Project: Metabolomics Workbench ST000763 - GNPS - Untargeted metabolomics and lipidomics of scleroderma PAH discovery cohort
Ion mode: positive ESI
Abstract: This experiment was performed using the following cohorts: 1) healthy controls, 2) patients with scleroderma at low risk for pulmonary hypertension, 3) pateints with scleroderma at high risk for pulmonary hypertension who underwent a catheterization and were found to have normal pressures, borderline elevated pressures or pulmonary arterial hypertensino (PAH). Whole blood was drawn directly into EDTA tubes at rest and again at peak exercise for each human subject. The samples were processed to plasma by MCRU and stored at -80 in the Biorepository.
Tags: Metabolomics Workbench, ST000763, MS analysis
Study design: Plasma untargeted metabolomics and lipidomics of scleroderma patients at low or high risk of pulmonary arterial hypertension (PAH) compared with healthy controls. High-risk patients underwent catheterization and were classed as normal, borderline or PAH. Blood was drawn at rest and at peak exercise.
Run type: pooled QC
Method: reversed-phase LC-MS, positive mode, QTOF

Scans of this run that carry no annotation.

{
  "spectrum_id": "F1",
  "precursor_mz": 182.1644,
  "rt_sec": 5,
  "ms2": [[59.0606, 5], [84.0808, 16], [88.1078, 6], [98.9709, 24], [99.0864, 10], [99.9727, 24], [123.0501, 7], [123.0876, 20], [125.1048, 7], [140.0748, 21], [141.1333, 14], [165.0879, 15], [166.9799, 100]]
}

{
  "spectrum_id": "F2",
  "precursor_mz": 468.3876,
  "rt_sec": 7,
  "ms2": [[88.1127, 8], [100.1157, 13], [133.0860, 7], [239.1517, 7], [241.8802, 10], [283.1771, 56], [285.8881, 5], [304.0050, 6], [328.9685, 6], [468.3839, 100]]
}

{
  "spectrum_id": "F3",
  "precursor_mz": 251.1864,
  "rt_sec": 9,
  "ms2": [[65.0428, 7], [98.9938, 12], [130.9804, 6], [149.0235, 100], [149.0454, 5], [149.0636, 6], [168.1150, 5], [177.0561, 20], [191.0274, 7], [209.1823, 6], [233.1103, 10], [251.1875, 27]]
}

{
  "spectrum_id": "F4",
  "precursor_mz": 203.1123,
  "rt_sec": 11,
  "ms2": [[71.9489, 11], [82.9946, 79], [98.0911, 6], [101.0056, 41], [101.9430, 23], [101.9737, 26], [102.0876, 10], [111.0051, 14], [120.9355, 18], [128.9472, 60], [142.9610, 12], [142.9804, 16], [143.0129, 43], [143.0485, 100], [161.9592, 25]]
}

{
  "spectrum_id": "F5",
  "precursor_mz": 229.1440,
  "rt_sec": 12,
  "ms2": [[54.9383, 26], [59.0617, 9], [83.0915, 19], [83.9768, 10], [88.1127, 23], [91.0582, 13], [95.9649, 34], [100.1100, 14], [100.1169, 10], [104.9425, 14], [112.9804, 22], [113.9467, 33], [127.0846, 39], [127.9559, 100], [128.0691, 12], [140.9224, 16], [141.1066, 12], [146.9147, 13], [146.9857, 17], [150.9702, 17], [168.8833, 36], [168.9276, 18], [168.9829, 16], [169.0950, 14], [171.1143, 18], [185.1162, 9], [187.1053, 31], [187.1445, 69], [196.1580, 22], [197.0462, 15], [197.1285, 10], [201.1213, 15], [211.1169, 45], [211.1445, 15], [212.0870, 71], [212.1343, 30]]
}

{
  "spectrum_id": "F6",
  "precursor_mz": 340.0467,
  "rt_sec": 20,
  "ms2": [[71.0389, 15], [73.0359, 8], [88.0641, 14], [90.0619, 8], [105.0913, 5], [177.0428, 34], [179.0403, 100], [181.0373, 39], [196.0681, 5], [232.0432, 6], [234.0400, 5], [285.0490, 8], [287.0450, 15]]
}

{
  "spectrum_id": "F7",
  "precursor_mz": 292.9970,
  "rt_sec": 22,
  "ms2": [[112.8965, 100], [136.9402, 13], [292.9985, 7]]
}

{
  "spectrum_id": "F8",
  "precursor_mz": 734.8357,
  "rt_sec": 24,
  "ms2": [[112.8934, 11], [136.9386, 11], [218.9419, 12], [234.9150, 14], [260.7634, 5], [268.8293, 6], [276.9017, 16], [292.8724, 73], [292.9939, 7], [300.9447, 15], [308.8490, 6], [310.8531, 5], [316.9205, 26], [332.8988, 8], [374.8723, 6], [398.9217, 10], [414.8885, 5], [440.7391, 9], [440.9086, 8], [456.8806, 37], [464.9583, 9], [472.8567, 20], [472.8763, 10], [480.7614, 7], [480.9262, 15], [496.8941, 7], [538.6960, 11], [538.7190, 12], [538.8921, 19], [554.6998, 8], [554.8580, 54], [562.7614, 8], [570.8361, 25], [636.7008, 17], [636.8633, 39], [734.8356, 100]]
}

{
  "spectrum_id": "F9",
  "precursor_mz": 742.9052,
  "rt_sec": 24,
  "ms2": [[112.8959, 10], [136.9413, 19], [218.9431, 35], [234.9181, 20], [268.8291, 12], [284.8084, 9], [284.9720, 10], [292.8763, 49], [300.9469, 55], [308.8518, 12], [316.9208, 39], [332.8943, 8], [382.9505, 15], [398.9264, 18], [448.8093, 23], [448.9398, 10], [464.7849, 29], [464.9522, 28], [472.8585, 7], [480.7692, 7], [480.9270, 37], [488.8261, 10], [496.8994, 15], [546.7894, 33], [546.9559, 18], [562.7599, 32], [562.9267, 60], [570.8387, 11], [578.7305, 8], [578.9066, 32], [644.7659, 27], [644.8895, 7], [644.9147, 7], [644.9388, 10], [660.9152, 12], [742.9086, 100]]
}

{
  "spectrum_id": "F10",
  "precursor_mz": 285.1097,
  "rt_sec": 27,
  "ms2": [[112.8964, 2], [120.9679, 7], [186.9876, 1], [202.9677, 11], [208.1295, 1], [209.1060, 1], [228.0895, 1], [243.1165, 1], [243.1298, 1], [285.1104, 100]]
}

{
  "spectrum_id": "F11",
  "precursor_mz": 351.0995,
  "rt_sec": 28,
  "ms2": [[104.9959, 4], [136.9479, 6], [178.8770, 2], [252.9169, 18], [253.1139, 3], [268.9994, 1], [269.0092, 3], [269.0290, 8], [269.0752, 2], [283.0507, 2], [351.0984, 100]]
}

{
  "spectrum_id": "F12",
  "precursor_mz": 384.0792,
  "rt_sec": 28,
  "ms2": [[136.0420, 10], [136.9427, 6], [138.0542, 66], [153.0773, 18], [168.0711, 6], [200.0384, 88], [206.0537, 4], [214.0433, 4], [216.9917, 4], [284.0247, 8], [293.9799, 34], [302.0298, 5], [323.9462, 4], [323.9625, 4], [337.9698, 41], [339.9787, 23], [339.9949, 16], [346.0190, 47], [366.0521, 9], [384.0825, 100]]
}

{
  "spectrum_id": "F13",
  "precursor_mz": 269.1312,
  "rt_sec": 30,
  "ms2": [[135.0442, 10], [139.0457, 7], [153.0564, 21], [181.0835, 9], [186.9973, 12], [197.1175, 18], [209.1155, 100], [224.1098, 8], [225.1050, 13], [239.0853, 33], [251.1312, 43], [252.1907, 4]]
}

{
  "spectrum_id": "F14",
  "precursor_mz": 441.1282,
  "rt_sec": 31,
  "ms2": [[112.8965, 4], [283.0396, 2], [283.0732, 2], [285.0483, 3], [343.1180, 4], [441.1308, 100]]
}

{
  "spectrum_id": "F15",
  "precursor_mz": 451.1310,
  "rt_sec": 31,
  "ms2": [[112.8965, 8], [346.0236, 7], [353.0186, 7], [390.8334, 7], [390.9748, 84], [391.1153, 15], [414.9782, 4], [415.3132, 15], [451.1336, 100]]
}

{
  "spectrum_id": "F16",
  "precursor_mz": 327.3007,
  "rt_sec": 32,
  "ms2": [[80.9759, 6], [83.0873, 16], [98.9849, 100], [100.1137, 96], [152.0629, 14], [153.0732, 8], [174.9932, 65], [215.0240, 13], [228.1935, 14], [250.9993, 62], [251.0431, 10], [267.0782, 11], [267.1412, 7], [267.1627, 6], [310.1765, 9], [327.3001, 62]]
}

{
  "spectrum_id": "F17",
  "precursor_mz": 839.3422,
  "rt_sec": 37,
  "ms2": [[425.1353, 30], [453.1674, 100], [839.3354, 16]]
}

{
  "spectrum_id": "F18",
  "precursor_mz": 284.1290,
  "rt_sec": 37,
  "ms2": [[105.0368, 4], [115.0569, 26], [115.0690, 4], [135.0413, 27], [143.0455, 19], [161.1015, 3], [171.0381, 9], [171.0497, 7], [201.0526, 73], [201.0660, 10], [221.1878, 6], [284.1285, 100]]
}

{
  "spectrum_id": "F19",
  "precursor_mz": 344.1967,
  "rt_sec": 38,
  "ms2": [[59.0631, 49], [85.0304, 12], [98.9848, 39], [153.0718, 4], [174.9919, 38], [201.0580, 12], [215.0271, 8], [233.0408, 4], [250.9994, 38], [251.0423, 7], [286.1471, 34], [300.0284, 7], [327.0073, 83], [327.0785, 100], [327.1909, 4], [327.1978, 4], [344.1955, 60]]
}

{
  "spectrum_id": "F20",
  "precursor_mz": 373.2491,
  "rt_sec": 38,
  "ms2": [[59.0637, 19], [88.1139, 37], [135.0434, 4], [201.0549, 30], [286.1440, 100], [373.2501, 27]]
}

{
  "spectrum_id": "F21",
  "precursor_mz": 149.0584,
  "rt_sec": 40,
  "ms2": [[51.0261, 4], [65.0422, 3], [77.0401, 46], [105.0341, 57], [149.0611, 100]]
}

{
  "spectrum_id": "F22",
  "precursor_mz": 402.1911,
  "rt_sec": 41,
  "ms2": [[88.0772, 73], [88.1133, 100], [341.9420, 4], [342.1776, 7], [367.2757, 8], [384.9737, 6], [385.1953, 4], [402.1918, 76]]
}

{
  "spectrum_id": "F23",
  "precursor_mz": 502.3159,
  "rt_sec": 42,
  "ms2": [[88.0776, 100], [88.1142, 91], [119.0862, 49], [135.0805, 11], [281.1397, 9], [415.2126, 90]]
}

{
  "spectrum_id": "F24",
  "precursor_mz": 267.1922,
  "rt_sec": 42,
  "ms2": [[98.9867, 35], [119.0474, 17], [207.1421, 11], [211.1027, 23], [235.1667, 48], [249.1799, 49], [249.1984, 25], [267.1891, 100]]
}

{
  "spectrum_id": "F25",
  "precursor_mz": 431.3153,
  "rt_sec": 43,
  "ms2": [[97.0623, 1], [100.1139, 2], [109.1005, 1], [119.0859, 1], [133.0636, 1], [135.0828, 1], [143.0838, 1], [145.1029, 1], [149.0959, 1], [157.1091, 2], [159.1128, 1], [167.1412, 1], [171.1224, 1], [175.1487, 1], [177.1232, 3], [189.1196, 1], [223.1747, 1], [245.1576, 1], [265.1939, 1], [269.1920, 6], [297.2281, 3], [329.2411, 1], [349.2860, 2], [355.2761, 1], [367.2975, 10], [377.2827, 8], [378.3091, 1], [395.2997, 21], [413.3034, 21], [431.3135, 100]]
}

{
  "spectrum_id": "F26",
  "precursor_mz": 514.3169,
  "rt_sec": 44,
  "ms2": [[83.0873, 2], [100.1138, 21], [119.0863, 11], [135.0805, 3], [281.1400, 2], [415.2120, 22], [514.3169, 100]]
}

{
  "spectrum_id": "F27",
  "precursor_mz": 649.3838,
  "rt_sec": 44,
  "ms2": [[235.1806, 100], [312.1565, 4], [327.1306, 6], [335.1605, 4], [337.1031, 11], [343.1126, 6], [353.0827, 8], [437.1965, 5], [453.1802, 11], [545.1609, 7], [589.1263, 5], [589.1552, 11], [589.2185, 6], [589.2459, 6], [613.3398, 6], [616.1824, 6], [631.1570, 8], [649.3752, 18]]
}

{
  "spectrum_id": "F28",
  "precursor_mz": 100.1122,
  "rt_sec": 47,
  "ms2": [[55.0578, 100], [83.0875, 70], [100.1140, 64]]
}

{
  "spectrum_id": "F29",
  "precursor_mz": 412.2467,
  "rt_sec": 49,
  "ms2": [[55.0561, 4], [83.0873, 8], [100.1140, 94], [101.1026, 4], [169.0689, 4], [227.0724, 8], [228.0692, 8], [312.1505, 12], [313.1643, 25], [394.2855, 4], [395.2270, 5], [412.2476, 100]]
}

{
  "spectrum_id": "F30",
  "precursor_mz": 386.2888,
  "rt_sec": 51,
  "ms2": [[59.0626, 6], [88.1173, 14], [95.0884, 15], [100.1152, 14], [115.0572, 13], [115.0769, 13], [120.0216, 10], [130.0532, 7], [147.1132, 11], [201.0497, 9], [225.1144, 9], [286.1423, 15], [287.1611, 33], [303.1394, 11], [313.1215, 100], [327.0757, 5], [340.1114, 6], [351.2810, 11], [369.1144, 29], [369.1375, 6], [369.1723, 85], [369.1846, 17], [369.2059, 49]]
}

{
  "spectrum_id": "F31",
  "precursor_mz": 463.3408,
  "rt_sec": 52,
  "ms2": [[88.1153, 8], [342.0304, 16], [365.1328, 50], [380.2402, 4], [381.1096, 85], [381.1291, 12], [399.3181, 13], [403.1233, 13], [427.3225, 35], [446.2426, 18], [463.3364, 100]]
}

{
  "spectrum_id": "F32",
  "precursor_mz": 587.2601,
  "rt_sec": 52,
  "ms2": [[394.1440, 5], [457.1915, 6], [529.2045, 100], [529.2527, 8], [587.2571, 35]]
}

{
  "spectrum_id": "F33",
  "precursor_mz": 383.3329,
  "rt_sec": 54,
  "ms2": [[59.0651, 12], [81.0723, 28], [88.1133, 5], [89.0591, 5], [100.1133, 12], [145.0907, 8], [161.1342, 6], [180.9763, 4], [213.1284, 7], [263.1235, 11], [281.1564, 25], [322.9877, 28], [323.0033, 33], [337.1135, 100], [365.1727, 10], [365.2577, 6], [365.3136, 13]]
}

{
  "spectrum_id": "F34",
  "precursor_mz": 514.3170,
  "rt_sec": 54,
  "ms2": [[83.0868, 2], [100.1141, 18], [119.0843, 7], [135.0825, 2], [207.0661, 5], [281.1275, 2], [303.1062, 2], [303.1216, 7], [321.1331, 2], [415.2097, 12], [514.3135, 100]]
}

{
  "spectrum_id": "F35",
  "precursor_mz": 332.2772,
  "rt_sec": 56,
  "ms2": [[87.0462, 5], [91.0550, 27], [92.0581, 21], [100.1150, 9], [105.0324, 11], [149.0225, 29], [149.0599, 55], [150.0259, 41], [151.0283, 29], [191.0037, 8], [195.0947, 5], [205.0874, 4], [206.0869, 22], [207.0342, 61], [207.0904, 19], [223.0631, 64], [271.9478, 5], [281.0463, 26], [283.2257, 4], [297.2315, 8], [300.1525, 13], [315.1104, 16], [315.1501, 100], [315.2201, 27], [332.2793, 36]]
}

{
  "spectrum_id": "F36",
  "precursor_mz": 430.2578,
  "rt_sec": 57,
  "ms2": [[88.0776, 57], [88.1140, 100], [100.1136, 21], [115.0743, 9], [430.2602, 41]]
}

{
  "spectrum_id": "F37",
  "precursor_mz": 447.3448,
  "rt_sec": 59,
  "ms2": [[100.1164, 5], [207.0281, 3], [313.2058, 5], [319.2268, 5], [325.1003, 4], [348.2184, 4], [364.1968, 4], [364.2211, 4], [365.1365, 68], [411.3412, 10], [412.3140, 4], [429.2823, 9], [429.3416, 17], [429.3612, 10], [430.2903, 3], [447.3446, 100]]
}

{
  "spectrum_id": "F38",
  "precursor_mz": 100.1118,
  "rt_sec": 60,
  "ms2": [[53.0423, 4], [55.0579, 100], [83.0880, 77], [100.1148, 71]]
}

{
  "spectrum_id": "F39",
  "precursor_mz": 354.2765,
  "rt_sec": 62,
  "ms2": [[88.0773, 12], [88.1135, 100], [98.9852, 5], [267.1708, 10], [354.2746, 52]]
}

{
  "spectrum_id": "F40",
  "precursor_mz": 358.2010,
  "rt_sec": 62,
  "ms2": [[91.0563, 7], [98.9772, 2], [149.0232, 13], [152.0616, 5], [205.0843, 12], [228.0961, 4], [229.0450, 3], [256.9631, 17], [277.1783, 2], [313.1425, 30], [341.0949, 44], [341.2330, 3], [358.2024, 100]]
}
